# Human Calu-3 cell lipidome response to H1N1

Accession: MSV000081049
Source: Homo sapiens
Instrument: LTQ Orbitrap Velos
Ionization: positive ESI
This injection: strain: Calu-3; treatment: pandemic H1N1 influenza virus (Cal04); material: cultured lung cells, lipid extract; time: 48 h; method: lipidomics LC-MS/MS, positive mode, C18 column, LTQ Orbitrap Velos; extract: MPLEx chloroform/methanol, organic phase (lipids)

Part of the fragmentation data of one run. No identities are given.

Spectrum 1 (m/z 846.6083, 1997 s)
>70%: 661.7714
30-70%: 828.6085
10-30%: 748.6132 759.6986
<10%: 662.3954 726.5756 761.4856 762.3431 786.4628 787.5094 788.6479 815.2523 823.9080 829.3700 837.9066

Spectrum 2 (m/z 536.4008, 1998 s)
>70%: 536.3957
30-70%: 519.1673
10-30%: 281.0289 503.1333 518.5369
<10%: 180.9571 240.0492 476.2455 504.1599 520.1411

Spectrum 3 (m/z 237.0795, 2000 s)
>70%: 116.9665 195.0333
10-30%: 134.9768
<10%: 237.0801

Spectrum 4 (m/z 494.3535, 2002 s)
>70%: 322.3419
30-70%: 340.3522
10-30%: 420.3172 476.3418 494.3520
<10%: 155.0080

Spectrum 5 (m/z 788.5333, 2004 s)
>70%: 183.9910 603.5695
30-70%: 730.1771 770.6934
10-30%: 487.4413 570.5923 616.4478 674.4924 690.5972 701.3909 728.6909 769.9774
<10%: 185.0473 186.1049 234.9391 299.1848 314.7235 366.1577 426.4190 524.4244 550.9714 609.2599 628.2555 632.2587 646.9333 700.6350 703.2113 715.4520 725.2925 743.8691 744.4841 745.1943 756.3770 782.5150

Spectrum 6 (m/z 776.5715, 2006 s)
>70%: 758.6621
30-70%: 184.0770 591.6730
10-30%: 635.5802 653.4346 759.6547
<10%: 184.9767 374.1317 590.7694 679.4163 717.4683 733.4834 740.7050

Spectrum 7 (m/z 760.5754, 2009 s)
>70%: 183.9716 743.6078
30-70%: 617.4252
10-30%: 299.2144 485.3239 575.5128 742.5496
<10%: 505.2767 606.5640

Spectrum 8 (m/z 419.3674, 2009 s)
>70%: 131.0683 149.0785
30-70%: 101.0583 115.0737 133.0840 149.0208 167.0887
10-30%: 93.0533 97.1002 119.0686
<10%: 103.0738 105.0521 106.8768 109.0999 111.1152 117.0677 119.0836 132.0491 162.0970 219.1930 238.7411 314.3258 328.8745 356.3427 401.2362

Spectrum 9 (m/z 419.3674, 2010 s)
>70%: 401.3620
30-70%: 149.0114 167.0156 309.2808 327.3073
10-30%: 127.0776 130.9776 133.0235 275.1171 383.3045
<10%: 115.1117 293.2193 371.3549

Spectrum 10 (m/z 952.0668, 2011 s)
>70%: 935.0618
30-70%: 613.2517
10-30%: 614.2721 933.5997
<10%: 595.3134 832.5720 866.8060 891.7017

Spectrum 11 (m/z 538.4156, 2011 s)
>70%: 104.1057
30-70%: 538.4142
10-30%: 184.0706
<10%: 124.9981 167.9773

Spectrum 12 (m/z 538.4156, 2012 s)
>70%: 521.1686
30-70%: 520.2241
10-30%: 283.1304 477.3465 479.3036 505.1450
<10%: 167.9658 184.0236 281.0989 475.3701 478.2903 480.2494 522.2269

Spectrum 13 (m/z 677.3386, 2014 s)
>70%: 619.3286 659.5713 660.3235
30-70%: 259.0449 509.2572 547.1967 565.5041 579.3057 589.5424 592.3413 596.3488 601.3188 603.4714 617.5493 621.5142 633.0006 658.6910 668.6137
10-30%: 183.9430 285.1380 307.0593 336.1794 343.8438 355.2408 411.6852 458.3003 471.5478 483.1683 500.3391 534.2603 543.2511 557.3086 593.3975 614.9041 620.4517 642.5152

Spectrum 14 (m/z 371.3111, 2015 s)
>70%: 259.1210
30-70%: 241.0660 328.9200 355.0432
10-30%: 128.9596 146.9777 353.0992
<10%: 195.0404 294.9893 310.8828 354.2178

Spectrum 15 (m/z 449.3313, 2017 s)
>70%: 431.3698
10-30%: 389.2108 391.4364 413.6877 432.2722
<10%: 255.1171 283.2161 308.1598 329.3609 333.2142 338.9955 345.3914 347.1927 364.1773 374.2875 375.3652 390.2848 393.2116 401.2767 403.4453 406.0532 433.1083 440.9668

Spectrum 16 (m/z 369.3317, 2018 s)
>70%: 327.0728
10-30%: 324.3210
<10%: 95.0843 109.0995 123.1143 135.1148 147.1142 161.1306

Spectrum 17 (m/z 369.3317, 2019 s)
>70%: 85.0697 267.3120
30-70%: 285.3200 327.0621 339.3759 351.2666
10-30%: 273.3033 309.2014 313.1451 324.3336 341.2784 352.2991
<10%: 147.1290 166.1544 233.2433 243.2116 245.8404 247.2653 271.1879 295.2772 310.1786 311.2584

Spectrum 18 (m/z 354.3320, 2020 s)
>70%: 103.0739 354.3318
10-30%: 285.0056
<10%: 95.0841 119.0686 163.1304

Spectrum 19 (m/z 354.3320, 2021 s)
>70%: 103.0923 175.0203
30-70%: 336.3208 337.3242
10-30%: 310.0085 318.2342
<10%: 192.0327 205.2572 253.1858 266.9872 280.2073 294.2723 312.2294 319.1042

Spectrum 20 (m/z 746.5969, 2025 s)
>70%: 183.9991
10-30%: 605.6663 728.5570 729.5505
<10%: 219.1763 220.1661 547.2325 561.5085

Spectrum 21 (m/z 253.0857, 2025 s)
>70%: 168.9813 229.9201
30-70%: 108.9249 195.0329
10-30%: 116.9662 132.9610 150.9533 192.9994 211.0278 239.9154
<10%: 95.0843 109.0994 123.1150 126.9352 150.9720 196.1655 235.1622 235.2008

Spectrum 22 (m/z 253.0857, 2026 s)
>70%: 195.0767 211.0149 235.1384
30-70%: 192.9455
10-30%: 175.0315 207.1149 217.2330
<10%: 95.0911 123.1010 139.0906 151.1185 169.0462 177.0540 179.1937 197.1207 236.1520

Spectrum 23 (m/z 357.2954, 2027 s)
>70%: 316.8533
30-70%: 267.9638
10-30%: 115.0374 326.8485
<10%: 227.9220 298.8408 317.8551

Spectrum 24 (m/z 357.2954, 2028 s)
>70%: 245.1244
30-70%: 115.0133 339.2949
10-30%: 132.9866 227.2228
<10%: 267.2689 273.1569 311.2614 315.2209 340.2187

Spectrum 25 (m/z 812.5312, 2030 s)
>70%: 207.9250 605.6106 627.5535 725.5647
30-70%: 714.7130
10-30%: 645.6525 753.4346 794.6733 795.6604
<10%: 184.0658 528.4906 629.7490 726.3290 727.2526 752.3873 754.5725 756.4954

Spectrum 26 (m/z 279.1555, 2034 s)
>70%: 204.9954
10-30%: 149.0292 167.0443 261.1791
<10%: 233.1212 251.2060

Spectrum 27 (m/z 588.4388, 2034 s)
>70%: 313.2326
10-30%: 101.0584 111.0425 129.0529 201.1089
<10%: 157.1203 171.1352

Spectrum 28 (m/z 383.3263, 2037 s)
>70%: 383.3253
30-70%: 365.3145
10-30%: 95.0842 175.1091
<10%: 97.1000 105.0683 107.0841 109.0996 121.0995 123.1150 133.0991 135.1147 137.1299 145.0988 147.1145 149.1300 157.0987 159.1143 161.1300 163.1457 171.1142 173.1300 177.1244 185.1291 189.1245 197.1287 205.1919 211.1438 213.1595 219.2082 225.1597 239.1756 253.1913 271.2014 323.2209 325.2841

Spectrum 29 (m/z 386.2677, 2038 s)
>70%: 325.3255
30-70%: 95.0478 105.0322 197.9243 297.2758 351.3030 368.3326
10-30%: 97.0999 171.1765 181.9917 209.8591 285.0131 315.1501

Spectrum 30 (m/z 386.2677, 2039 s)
>70%: 368.2706
30-70%: 328.2953 369.3311
10-30%: 260.1644 299.0277 300.8749 305.1869 350.1883 358.2418
<10%: 101.0863 130.0400 152.9951 156.0749 191.1046 207.0786 208.1660 212.0219 217.2611 234.1971 240.7457 249.3036 260.9654 266.2999 269.2346 276.2693 293.2478 313.1689 317.3317 327.1466 351.1534 353.3880 354.3519 357.3571 363.3183 369.9568 374.0771

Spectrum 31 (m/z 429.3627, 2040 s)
>70%: 98.9828
30-70%: 208.9499
10-30%: 318.9182 359.0234 370.9561
<10%: 341.0124 371.9508

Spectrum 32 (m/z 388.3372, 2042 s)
>70%: 371.2120
10-30%: 370.3533
<10%: 241.2499 290.2743 303.1031 328.1441 353.3195

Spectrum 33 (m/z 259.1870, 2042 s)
>70%: 156.9580 217.0159 241.1558
30-70%: 168.1089 199.1028

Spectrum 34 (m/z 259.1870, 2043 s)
>70%: 147.0374 240.9819
30-70%: 242.0992
10-30%: 129.0898 143.1054 149.1923 157.2039 185.1648 199.0375 201.1251 231.1074
<10%: 128.1390 142.1659 169.0981 171.0985 175.2211 193.1044 213.0906 214.2618 218.0674

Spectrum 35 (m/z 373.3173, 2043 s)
>70%: 111.0425 129.0528
30-70%: 101.0583 112.0457 130.0561 187.0937 246.9570 373.3162
10-30%: 102.0617 131.0571 147.0628 284.2611
<10%: 90.0218 103.0613 113.0464 140.9900 148.0669 169.0832 184.8801 196.0347 197.0378 232.1808 269.8238 346.0798

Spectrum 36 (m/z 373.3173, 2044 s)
>70%: 261.1346
30-70%: 260.1143
10-30%: 129.0124 129.9587 147.0217 148.0926 149.0255 242.1738 243.1087 259.1566
<10%: 131.0237 241.2112 355.1397 357.0527

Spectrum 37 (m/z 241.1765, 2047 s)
>70%: 223.1787
10-30%: 111.0973 129.0845 182.0079 195.2381 205.2072
<10%: 109.1350 113.0343 127.0956 139.0047 141.0536 143.0837 167.0858 177.1105 193.0380

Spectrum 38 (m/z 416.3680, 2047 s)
>70%: 119.0839
10-30%: 296.3272

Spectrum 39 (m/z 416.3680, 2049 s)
>70%: 371.2670
10-30%: 296.3277
<10%: 398.3578 399.3353

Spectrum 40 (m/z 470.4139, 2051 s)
>70%: 452.3252
30-70%: 100.0753 362.2026 453.3030
10-30%: 137.0793 232.1265 297.2253 298.0994 359.0272 367.2112 382.0116 408.9659 410.1689 426.2100 434.7837 438.4386
<10%: 129.0128 162.9243 225.0906 249.1612 270.2354 296.1795 329.2892 335.2271 341.0958 350.2714 363.0213 370.6795 383.2749 384.9972 402.9221 410.9719 412.2651 413.0829 427.1566 461.3474
